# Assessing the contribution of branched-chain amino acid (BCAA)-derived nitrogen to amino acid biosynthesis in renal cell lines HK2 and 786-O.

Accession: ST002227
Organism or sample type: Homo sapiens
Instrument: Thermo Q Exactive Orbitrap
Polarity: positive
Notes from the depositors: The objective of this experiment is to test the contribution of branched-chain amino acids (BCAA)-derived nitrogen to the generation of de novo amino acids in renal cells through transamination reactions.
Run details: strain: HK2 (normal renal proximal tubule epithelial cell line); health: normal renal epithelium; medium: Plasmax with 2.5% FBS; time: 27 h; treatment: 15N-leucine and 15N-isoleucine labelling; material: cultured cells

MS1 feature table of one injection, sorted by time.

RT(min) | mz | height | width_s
17.34 | 296.050 | 3.5e5 | 9
17.34 | 140.971 | 3.3e5 | 15
17.34 | 253.058 | 2.6e5 | 13
17.34 | 120.972 | 1.4e5 | 9
17.34 | 261.130 | 8.6e4 | 9
17.36 | 186.943 | 3.5e5 | 11
17.36 | 252.024 | 2.9e5 | 16
17.36 | 173.078 | 2.7e5 | 23
17.36 | 239.088 | 2.5e5 | 11
17.36 | 208.001 | 1.5e5 | 6
17.36 | 484.894 | 1.4e5 | 11
17.36 | 286.927 | 1.4e5 | 6
17.36 | 257.135 | 1.3e5 | 11
17.36 | 229.140 | 1.3e5 | 38
17.36 | 301.140 | 1.0e5 | 196
17.36 | 362.021 | 9.3e4 | 6
17.39 | 164.929 | 8.7e5 | 16
17.39 | 162.928 | 8.0e5 | 14
17.39 | 348.988 | 6.7e5 | 28
17.39 | 273.166 | 4.0e5 | 10
17.39 | 350.229 | 2.6e5 | 13
17.39 | 352.983 | 2.1e5 | 18
17.39 | 204.922 | 1.7e5 | 13
17.39 | 352.874 | 1.4e5 | 11
17.39 | 460.840 | 1.3e5 | 9
17.39 | 158.096 | 1.3e5 | 197
17.39 | 201.109 | 1.3e5 | 10
17.41 | 308.884 | 1.0e6 | 24
17.41 | 242.913 | 4.7e5 | 21
17.41 | 152.948 | 3.3e5 | 16
17.41 | 164.136 | 1.5e5 | 6
17.41 | 497.854 | 9.3e4 | 15
17.41 | 418.845 | 9.0e4 | 6
17.43 | 128.992 | 8.0e5 | 10
17.43 | 128.946 | 7.5e5 | 19
17.43 | 128.944 | 7.0e5 | 19
17.43 | 226.903 | 5.2e5 | 21
17.43 | 180.963 | 3.2e5 | 11
17.43 | 266.896 | 3.1e5 | 20
17.43 | 226.936 | 3.0e5 | 15
17.43 | 440.828 | 2.9e5 | 6
17.43 | 292.907 | 2.8e5 | 9
17.43 | 168.969 | 2.1e5 | 22
17.45 | 374.856 | 8.1e5 | 20
17.45 | 129.138 | 6.0e5 | 347
17.45 | 186.911 | 5.7e5 | 23
17.45 | 454.841 | 2.6e5 | 6
17.45 | 510.850 | 2.3e5 | 14
17.45 | 234.898 | 1.9e5 | 15
17.45 | 709.781 | 1.8e5 | 13
17.47 | 727.818 | 8.2e5 | 10
17.47 | 310.206 | 7.8e5 | 28
17.47 | 168.938 | 4.4e5 | 20
17.47 | 677.811 | 4.2e5 | 13
17.47 | 546.791 | 4.2e5 | 10
17.47 | 236.932 | 2.8e5 | 8
17.47 | 615.812 | 2.4e5 | 14
17.47 | 253.961 | 2.2e5 | 9
17.47 | 686.328 | 2.0e5 | 10
17.47 | 234.817 | 1.9e5 | 15
17.49 | 698.763 | 6.7e5 | 14
17.49 | 696.817 | 6.2e5 | 13
17.49 | 707.808 | 5.9e5 | 10
17.49 | 350.986 | 5.8e5 | 25
17.49 | 414.848 | 5.3e5 | 27
17.49 | 317.915 | 4.6e5 | 15
17.49 | 466.885 | 4.2e5 | 14
17.49 | 104.008 | 3.3e5 | 11
17.49 | 234.933 | 3.0e5 | 19
17.49 | 559.854 | 2.8e5 | 10
17.49 | 480.820 | 2.7e5 | 11
17.49 | 357.907 | 2.7e5 | 11
17.49 | 667.790 | 2.4e5 | 13
17.49 | 334.863 | 2.1e5 | 13
17.49 | 687.799 | 1.3e5 | 10
17.49 | 315.905 | 1.3e5 | 10
17.49 | 605.789 | 1.3e5 | 12
17.49 | 243.119 | 1.1e5 | 35
17.49 | 717.329 | 1.1e5 | 9
17.49 | 199.093 | 1.0e5 | 14
17.51 | 643.836 | 9.7e5 | 12
17.51 | 102.974 | 9.4e5 | 15
17.51 | 342.885 | 9.3e5 | 14
17.51 | 742.754 | 7.4e5 | 13
17.51 | 157.083 | 6.3e5 | 25
17.51 | 581.836 | 6.0e5 | 12
17.51 | 663.845 | 4.7e5 | 12
17.51 | 623.827 | 4.7e5 | 12
17.51 | 541.818 | 4.5e5 | 9
17.51 | 171.098 | 4.1e5 | 19
17.51 | 550.835 | 3.1e5 | 10
17.51 | 504.848 | 2.8e5 | 10
17.51 | 211.951 | 2.7e5 | 13
17.51 | 250.948 | 2.4e5 | 16
17.51 | 633.347 | 2.1e5 | 8
17.51 | 342.896 | 1.8e5 | 18
17.51 | 332.867 | 1.4e5 | 18
17.51 | 145.980 | 1.3e5 | 22
17.53 | 665.817 | 7.8e5 | 10
17.53 | 601.845 | 7.6e5 | 10
17.53 | 185.114 | 7.5e5 | 22
17.53 | 320.903 | 7.0e5 | 16
17.53 | 209.972 | 6.1e5 | 23
17.53 | 590.853 | 4.7e5 | 11
17.53 | 705.836 | 4.3e5 | 9
17.53 | 603.817 | 3.7e5 | 13
17.53 | 227.124 | 3.7e5 | 25
17.53 | 645.808 | 3.4e5 | 6
17.53 | 621.854 | 3.4e5 | 6
17.53 | 519.836 | 3.3e5 | 10
17.53 | 528.853 | 3.3e5 | 5
17.53 | 442.874 | 2.9e5 | 13
17.53 | 254.932 | 2.5e5 | 10
17.53 | 408.868 | 2.3e5 | 11
17.53 | 586.783 | 2.3e5 | 10
17.53 | 602.346 | 2.2e5 | 8
17.53 | 127.969 | 2.1e5 | 13
17.53 | 747.827 | 1.9e5 | 9
17.53 | 213.145 | 1.8e5 | 13
17.55 | 128.993 | 9.5e5 | 18
17.55 | 464.855 | 7.1e5 | 15
17.55 | 612.836 | 6.9e5 | 12
17.55 | 128.943 | 6.4e5 | 15
17.55 | 128.962 | 5.9e5 | 18
17.55 | 292.920 | 4.4e5 | 14
17.55 | 302.904 | 4.1e5 | 10
17.55 | 634.817 | 4.0e5 | 10
17.55 | 248.930 | 3.7e5 | 16
17.55 | 142.966 | 3.3e5 | 11
17.55 | 274.861 | 2.5e5 | 9
17.55 | 104.992 | 2.2e5 | 8
17.55 | 168.885 | 9.6e4 | 16
17.57 | 674.835 | 1.1e6 | 12
17.57 | 128.911 | 5.9e5 | 10
17.57 | 128.935 | 5.7e5 | 6
17.57 | 526.829 | 4.6e5 | 15
17.57 | 186.956 | 4.4e5 | 22
17.57 | 234.953 | 4.2e5 | 16
17.57 | 539.845 | 3.5e5 | 12
17.57 | 316.920 | 3.4e5 | 14
17.57 | 274.956 | 3.2e5 | 9
17.57 | 561.826 | 3.1e5 | 13
17.57 | 251.943 | 2.8e5 | 10
17.57 | 168.967 | 2.8e5 | 9
17.57 | 234.882 | 2.6e5 | 15
17.57 | 735.804 | 2.4e5 | 8
17.57 | 673.805 | 1.3e5 | 5
17.57 | 275.034 | 9.6e4 | 13
17.60 | 128.913 | 1.1e6 | 23
17.60 | 465.885 | 6.5e5 | 18
17.60 | 170.950 | 6.3e5 | 19
17.60 | 105.042 | 6.0e5 | 22
17.60 | 128.972 | 4.0e5 | 6
17.60 | 234.956 | 2.6e5 | 9
17.60 | 651.823 | 2.6e5 | 10
17.60 | 612.867 | 2.1e5 | 15
17.60 | 662.813 | 2.1e5 | 6
17.60 | 724.813 | 1.1e5 | 12
17.60 | 84.963 | 1.1e5 | 10
17.62 | 253.931 | 3.3e5 | 19
17.62 | 736.746 | 3.2e5 | 9
17.62 | 682.822 | 3.0e5 | 8
17.62 | 620.823 | 2.3e5 | 6
17.62 | 349.195 | 2.1e5 | 15
17.62 | 348.877 | 1.8e5 | 19
17.62 | 609.832 | 1.0e5 | 8
17.64 | 652.764 | 8.0e5 | 10
17.64 | 608.774 | 7.2e5 | 10
17.64 | 714.764 | 4.8e5 | 12
17.64 | 168.953 | 3.9e5 | 13
17.64 | 704.804 | 3.0e5 | 6
17.64 | 128.976 | 2.1e5 | 12
17.66 | 732.801 | 1.1e6 | 10
17.66 | 608.800 | 9.9e5 | 10
17.66 | 626.837 | 9.7e5 | 10
17.66 | 546.801 | 8.6e5 | 12
17.66 | 630.782 | 7.9e5 | 13
17.66 | 436.839 | 7.4e5 | 12
17.66 | 692.782 | 6.9e5 | 12
17.66 | 674.745 | 5.8e5 | 9
17.66 | 693.814 | 2.3e5 | 10
17.66 | 213.109 | 1.9e5 | 19
17.66 | 588.819 | 1.8e5 | 7
17.68 | 330.875 | 1.0e6 | 12
17.68 | 710.819 | 8.7e5 | 13
17.68 | 128.970 | 7.5e5 | 19
17.68 | 374.891 | 6.1e5 | 12
17.68 | 374.866 | 5.9e5 | 13
17.68 | 518.785 | 5.5e5 | 9
17.68 | 686.774 | 5.4e5 | 10
17.68 | 442.835 | 2.0e5 | 8
17.68 | 352.874 | 1.8e5 | 9
17.68 | 204.922 | 1.5e5 | 6
17.71 | 458.873 | 5.2e5 | 14
17.71 | 584.756 | 5.1e5 | 10
17.71 | 624.774 | 4.0e5 | 9
17.71 | 642.810 | 3.8e5 | 10
17.71 | 562.775 | 3.1e5 | 10
17.71 | 726.792 | 2.8e5 | 10
17.71 | 482.854 | 2.3e5 | 10
